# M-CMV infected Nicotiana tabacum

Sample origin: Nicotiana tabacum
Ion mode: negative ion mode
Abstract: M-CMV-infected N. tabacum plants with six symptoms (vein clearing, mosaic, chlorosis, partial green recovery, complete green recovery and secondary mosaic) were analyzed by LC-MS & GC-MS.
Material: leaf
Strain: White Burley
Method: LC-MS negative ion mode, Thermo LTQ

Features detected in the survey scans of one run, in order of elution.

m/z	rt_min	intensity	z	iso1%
626.9	2.17	1.8e4	1	28
253.9	2.17	1.6e4	-	-
664.4	2.17	1.1e4	1	26
439.3	2.17	1.1e4	1	36
207.2	2.18	1.1e5	-	-
203.0	2.20	9.3e4	1	13
159.1	2.25	7.5e3	1	18
122.2	2.27	7.1e3	-	-
351.1	2.28	1.2e4	1	18
337.1	2.31	2.2e4	1	19
513.2	2.33	6.1e3	-	-
215.2	2.33	6.1e3	1	19
307.1	2.35	8.9e3	1	17
526.1	2.38	7.4e3	1	33
367.9	2.40	9.7e3	1	26
299.1	2.42	2.0e4	1	16
337.1	2.44	6.3e4	1	20
421.1	2.47	2.9e4	1	20
515.0	2.49	1.8e4	1	29
351.1	2.51	3.4e4	-	-
352.7	2.53	3.1e4	-	-
191.0	2.53	3.0e4	1	14
521.1	2.53	7.2e3	1	30
126.1	2.59	3.2e4	1	15
467.3	2.59	1.5e4	1	21
125.1	2.60	6.5e3	-	-
371.3	2.64	1.9e4	1	16
191.0	2.66	1.3e4	-	-
354.8	2.66	1.1e4	1	20
92.3	2.67	1.1e4	-	-
319.1	2.69	8.8e4	1	17
431.2	2.69	2.0e4	1	20
261.1	2.73	1.4e4	1	12
319.1	2.76	4.9e4	1	17
175.1	2.77	7.9e3	1	15
472.3	2.79	1.6e4	1	24
164.0	2.82	9.6e3	-	-
515.0	2.83	6.5e3	1	27
203.0	2.84	1.5e4	1	15
171.1	2.85	2.4e4	-	-
472.9	2.87	1.1e4	1	8
303.2	2.87	1.1e4	1	19
701.4	2.87	7.4e3	1	45
498.9	2.88	1.0e4	1	22
387.0	2.90	2.2e4	1	20
686.4	2.92	7.4e4	1	36
282.1	2.93	9.1e3	-	-
198.0	2.94	1.9e6	1	13
396.9	2.94	1.3e5	1	22
398.9	2.94	9.3e4	1	19
259.6	2.94	1.4e4	-	-
419.1	2.94	1.2e4	1	28
243.9	2.94	7.4e3	-	-
634.2	2.94	6.9e3	1	41
421.2	2.94	6.7e3	1	29
620.2	2.94	6.1e3	1	64
396.3	2.94	2.9e4	-	-
618.3	2.94	6.7e3	1	55
269.2	2.95	2.6e4	1	16
468.0	2.95	2.5e4	-	-
702.4	2.96	2.7e5	1	33
401.2	2.96	1.2e4	-	-
350.6	2.96	8.5e3	-	-
724.3	2.96	6.2e3	1	28
681.2	2.99	5.4e4	1	24
331.1	3.02	7.4e3	1	31
716.3	3.04	2.7e4	1	39
227.1	3.05	9.8e3	1	18
215.2	3.05	9.6e3	1	17
189.0	3.06	3.2e4	1	14
191.0	3.06	2.0e4	1	14
485.3	3.07	1.1e4	1	23
551.3	3.08	6.3e3	1	27
385.2	3.09	3.6e4	1	23
684.4	3.09	2.0e4	1	47
686.4	3.10	4.1e4	1	43
716.4	3.10	3.2e4	1	40
702.3	3.10	2.1e5	1	34
350.9	3.10	8.4e3	-	-
724.3	3.10	7.0e3	1	36
387.2	3.14	5.7e4	1	18
430.8	3.14	5.3e4	1	18
448.6	3.14	6.6e3	-	-
225.1	3.15	7.4e3	1	20
244.0	3.17	5.5e5	1	9
242.1	3.17	5.4e5	1	9
486.9	3.17	4.3e4	1	22
488.8	3.17	2.6e4	-	-
484.8	3.17	2.5e4	-	-
486.2	3.17	1.6e4	-	-
779.8	3.17	1.4e4	1	27
509.1	3.17	6.8e3	1	36
716.4	3.18	1.7e4	1	39
684.4	3.18	1.3e4	1	48
777.8	3.18	1.2e4	1	52
457.0	3.20	7.1e3	1	24
229.1	3.22	7.3e3	1	21
535.3	3.25	1.0e5	1	29
698.4	3.25	1.8e4	1	36
598.2	3.25	9.7e3	1	33
413.2	3.26	1.7e4	1	28
684.4	3.27	1.1e4	1	41
730.4	3.30	6.4e3	-	-
475.3	3.31	8.4e3	1	26
502.0	3.31	6.7e3	-	-
837.5	3.34	8.0e3	1	38
821.3	3.36	9.7e3	1	51
417.3	3.39	1.1e4	1	21
92.3	3.39	8.3e3	-	-
431.1	3.40	6.5e3	1	19
819.4	3.44	6.1e3	1	43
449.3	3.46	3.8e4	1	17
837.2	3.47	2.1e4	1	49
454.8	3.48	9.6e4	-	-
411.1	3.48	3.9e4	1	23
911.0	3.48	7.4e3	-	-
221.0	3.48	6.9e3	-	-
519.2	3.49	8.7e3	1	30
502.1	3.49	6.5e3	1	25
142.1	3.50	6.5e3	-	-
601.1	3.52	6.9e3	1	34
625.3	3.53	7.5e3	1	36
647.1	3.54	1.1e4	1	30
299.2	3.55	3.3e4	1	17
169.0	3.60	1.6e4	1	15
431.3	3.61	9.9e3	1	25
299.2	3.62	7.2e3	-	-
456.8	3.65	1.2e4	-	-
413.2	3.66	2.2e4	1	25
431.3	3.66	2.0e4	1	28
821.3	3.67	1.3e5	1	44
481.2	3.72	2.2e4	1	24
463.2	3.73	7.1e3	1	22
341.2	3.76	7.5e3	1	20
803.4	3.76	8.9e3	1	44
415.3	3.80	1.3e4	1	24
835.4	3.83	9.3e4	1	44
325.3	3.83	1.4e4	1	25
341.2	3.83	6.5e3	1	32
179.0	3.85	2.2e4	-	-
92.3	3.85	9.5e3	-	-
369.1	3.86	4.3e4	1	20
805.4	3.90	7.3e3	1	40
481.2	3.95	2.1e4	1	27
424.9	3.96	6.1e3	1	18
357.1	3.97	6.2e3	1	26
369.0	3.99	1.0e4	1	29
819.3	4.00	2.5e4	1	49
369.2	4.00	6.2e3	-	-
371.3	4.03	4.5e4	1	19
242.2	4.08	4.3e4	1	15
850.5	4.13	6.8e3	-	-
158.2	4.17	2.1e6	1	9
805.5	4.17	1.3e4	1	48
317.2	4.17	7.8e3	-	-
449.2	4.17	6.5e3	-	-
327.2	4.18	1.1e6	1	20
654.9	4.18	4.9e4	1	36
349.2	4.18	1.4e4	1	25
896.5	4.18	1.0e4	-	-
677.3	4.18	8.7e3	-	-
363.0	4.18	8.2e3	1	21
92.4	4.19	1.5e4	-	-
155.2	4.19	1.4e4	-	-
410.9	4.19	7.5e3	1	19
92.9	4.19	4.2e4	-	-
327.3	4.27	2.8e4	1	21
821.4	4.28	1.2e4	1	39
173.1	4.28	6.3e3	-	-
329.3	4.30	9.1e3	1	19
835.4	4.30	8.4e3	1	40
618.5	4.31	6.3e3	1	31
83.0	4.37	7.2e3	-	-
329.3	4.41	4.0e5	1	19
659.0	4.41	1.1e4	1	29
351.2	4.41	7.0e3	1	20
803.4	4.43	1.5e5	1	42
327.3	4.46	7.3e3	1	26
329.4	4.47	4.8e4	1	19
353.2	4.47	1.3e4	1	23
307.3	4.50	9.3e3	1	22
456.4	4.52	1.2e4	1	22
311.2	4.55	2.1e4	1	15
329.3	4.57	1.5e4	1	21
325.3	4.57	1.2e4	1	22
92.3	4.67	8.1e3	-	-
309.2	4.69	2.0e4	1	20
453.3	4.70	1.7e4	1	26
715.2	4.74	8.0e3	1	48
187.1	4.75	7.4e3	-	-
293.2	4.77	2.7e5	1	16
377.0	4.77	1.3e4	1	28
587.0	4.77	9.7e3	-	-
305.2	4.78	7.4e3	1	22
447.4	4.83	9.4e3	1	22
309.3	4.85	2.3e4	1	27
311.3	4.86	7.8e3	-	-
521.4	4.88	8.2e3	1	30
483.1	4.89	1.3e4	-	-
287.2	4.89	8.2e3	-	-
197.1	4.90	2.8e4	1	18
423.3	4.90	9.1e3	1	26
311.2	4.90	1.2e4	-	-
325.3	4.91	6.4e3	1	27
397.3	4.92	4.7e4	1	21
440.9	4.92	3.5e4	1	22
667.5	4.92	7.3e3	1	40
309.2	4.94	6.0e4	1	20
435.3	4.94	6.5e3	1	23
291.3	4.95	1.8e4	-	-
277.2	4.95	1.1e4	1	18
437.3	4.96	8.2e3	-	-
715.4	4.96	6.3e3	1	31
832.2	4.97	9.1e3	-	-
287.3	4.97	6.6e3	1	19
569.4	4.97	6.4e3	-	-
265.1	4.98	1.1e4	1	17
226.2	4.99	1.7e4	-	-
190.3	5.00	8.7e5	1	11
189.4	5.00	2.5e5	-	-
188.4	5.00	2.3e4	-	-
92.4	5.00	1.5e4	-	-
323.2	5.01	1.6e4	1	29
291.3	5.01	1.2e4	-	-
171.2	5.02	9.7e3	-	-
309.3	5.03	2.6e4	1	28
505.5	5.03	1.8e4	1	34
337.2	5.04	2.2e4	1	22
292.1	5.04	1.5e4	-	-
429.0	5.04	6.8e3	-	-
311.3	5.05	4.0e4	1	20
365.3	5.05	1.5e4	-	-
250.3	5.05	1.0e4	-	-
307.3	5.05	7.7e3	-	-
277.2	5.06	1.2e4	-	-
106.5	5.06	7.9e3	-	-
424.5	5.07	6.7e3	1	34
483.2	5.09	8.0e3	1	26
447.2	5.09	4.3e4	1	24
437.3	5.09	1.1e4	1	25
183.1	5.09	6.5e3	-	-
267.2	5.10	2.1e4	1	19
365.3	5.11	1.8e4	1	25
269.3	5.13	2.3e4	1	20
529.4	5.13	1.2e4	1	31
194.1	5.13	9.5e3	1	18
383.1	5.13	6.1e3	1	38
291.3	5.13	1.3e5	1	27
267.2	5.13	1.2e4	-	-
293.3	5.14	2.6e5	1	17
315.4	5.15	5.3e4	1	20
277.2	5.15	1.5e4	1	18
313.3	5.16	2.6e4	-	-
607.2	5.17	1.4e4	1	36
185.1	5.17	1.3e4	-	-
271.3	5.17	9.6e3	1	20
315.4	5.19	9.6e4	1	21
381.3	5.19	1.4e4	-	-
314.4	5.19	6.9e3	-	-
321.3	5.21	4.3e4	1	25
263.2	5.21	2.9e4	1	21
635.2	5.21	1.1e4	1	32
293.3	5.21	4.9e4	1	20
456.8	5.21	2.9e4	-	-
775.5	5.21	1.2e4	1	34
633.1	5.21	1.2e4	1	34
413.0	5.21	8.8e3	1	27
831.6	5.21	8.6e3	-	-
691.3	5.21	7.3e3	1	29
395.4	5.21	6.9e3	-	-
193.3	5.21	6.8e3	-	-
295.4	5.22	8.2e4	-	-
343.3	5.22	1.1e4	-	-
277.2	5.22	7.4e3	-	-
621.2	5.25	1.1e5	1	28
593.2	5.25	1.1e4	-	-
341.3	5.25	6.6e3	-	-
596.5	5.25	6.3e3	1	44
222.4	5.25	1.2e4	1	22
199.1	5.26	1.2e5	1	15
699.2	5.26	1.1e4	1	32
323.3	5.27	6.8e3	-	-
337.3	5.27	6.1e3	-	-
385.4	5.28	1.6e4	1	32
295.3	5.28	1.8e5	1	21
297.3	5.29	1.8e5	1	18
277.3	5.29	7.6e4	1	21
111.9	5.29	4.3e4	-	-
338.9	5.29	2.1e4	1	25
593.2	5.29	1.5e4	-	-
307.3	5.29	9.8e3	1	26
579.2	5.29	7.1e3	1	43
663.1	5.30	2.1e4	1	32
249.3	5.30	1.8e4	-	-
321.2	5.31	2.7e4	1	19
328.1	5.31	7.3e3	-	-
902.2	5.31	6.4e3	1	54
635.2	5.31	2.3e5	1	29
265.3	5.31	1.3e5	1	14
358.9	5.31	2.1e4	1	31
551.2	5.31	7.0e3	-	-
902.0	5.31	6.7e3	1	52
238.4	5.33	1.3e4	-	-
225.2	5.33	7.5e3	-	-
291.3	5.33	8.9e3	1	32
213.2	5.34	5.1e6	1	11
834.2	5.34	3.6e4	-	-
428.1	5.34	3.5e4	1	12
846.3	5.34	2.3e4	-	-
822.3	5.34	8.2e3	-	-
106.3	5.34	7.5e3	-	-
677.1	5.36	3.2e4	1	33
299.4	5.36	2.2e4	-	-
593.2	5.36	2.0e4	1	36
298.4	5.37	1.0e4	-	-
676.5	5.37	6.4e3	-	-
311.3	5.37	1.4e5	1	17
373.0	5.37	6.4e4	1	22
235.3	5.37	1.3e4	-	-
309.4	5.37	9.1e3	-	-
642.8	5.37	6.7e3	-	-
832.3	5.38	2.3e4	-	-
321.3	5.40	8.6e3	-	-
254.4	5.40	7.3e6	1	15
253.4	5.40	1.5e6	-	-
509.4	5.40	4.1e5	-	-
772.0	5.40	1.0e4	-	-
845.5	5.40	1.0e4	-	-
300.3	5.40	9.7e3	-	-
352.3	5.40	8.8e3	-	-
353.3	5.40	8.5e3	-	-
338.3	5.40	6.5e3	-	-
252.5	5.41	1.9e5	-	-
251.5	5.41	3.0e4	-	-
507.5	5.41	2.3e4	-	-
847.4	5.41	1.5e4	-	-
505.5	5.41	1.1e4	-	-
506.6	5.41	1.1e4	-	-
792.3	5.41	6.8e3	-	-
653.5	5.42	8.5e3	-	-
227.3	5.42	1.4e5	1	15
485.3	5.42	7.3e3	-	-
277.4	5.43	4.5e4	-	-
221.3	5.43	6.2e3	-	-
295.4	5.44	6.8e3	1	34
325.3	5.44	1.7e5	1	24
387.0	5.44	5.6e4	1	25
386.3	5.44	9.5e3	-	-
656.6	5.44	7.1e3	-	-
172.3	5.44	6.8e3	-	-
670.6	5.44	6.4e3	-	-
859.7	5.46	3.9e4	-	-
485.3	5.46	8.2e3	1	28
392.9	5.46	6.5e3	-	-
244.3	5.46	1.1e4	1	19
262.3	5.46	7.6e3	1	29
301.3	5.47	1.9e4	1	19
242.3	5.47	1.0e4	-	-
271.4	5.48	1.6e4	1	21
269.4	5.48	1.4e4	-	-
860.2	5.49	4.0e4	1	46
270.6	5.49	1.9e4	-	-
433.4	5.49	1.1e4	1	22
401.1	5.49	9.9e3	-	-
481.4	5.49	1.1e5	1	47
481.5	5.50	1.4e5	1	38
241.3	5.50	5.7e4	-	-
881.6	5.50	1.0e4	-	-
328.8	5.50	6.2e3	-	-
248.3	5.51	9.2e3	-	-
291.4	5.51	7.6e3	-	-
793.9	5.51	6.7e3	1	50
776.7	5.51	6.4e3	-	-
339.4	5.51	7.7e4	1	11
279.4	5.51	4.9e4	1	20
400.9	5.51	3.3e4	1	26
340.4	5.51	2.0e4	1	36
675.4	5.51	2.0e4	1	47
94.9	5.51	1.1e4	-	-
205.3	5.52	4.4e4	1	17
718.7	5.53	1.5e4	-	-
816.2	5.53	9.7e3	-	-
345.4	5.53	4.7e5	1	26
331.4	5.53	2.8e5	1	26
305.3	5.53	2.0e5	1	21
882.2	5.53	1.6e4	1	65
485.5	5.53	1.1e4	-	-
761.7	5.53	1.0e4	-	-
329.4	5.53	9.9e3	-	-
348.5	5.53	9.2e3	-	-
849.3	5.53	6.8e3	-	-
546.9	5.53	6.4e3	-	-
618.7	5.54	1.9e4	-	-
831.2	5.54	9.1e3	-	-
804.5	5.54	7.9e3	-	-
372.6	5.54	6.9e3	-	-
356.6	5.55	7.5e3	-	-
675.4	5.56	1.5e4	-	-
867.8	5.56	1.5e4	-	-
644.1	5.56	6.5e3	-	-
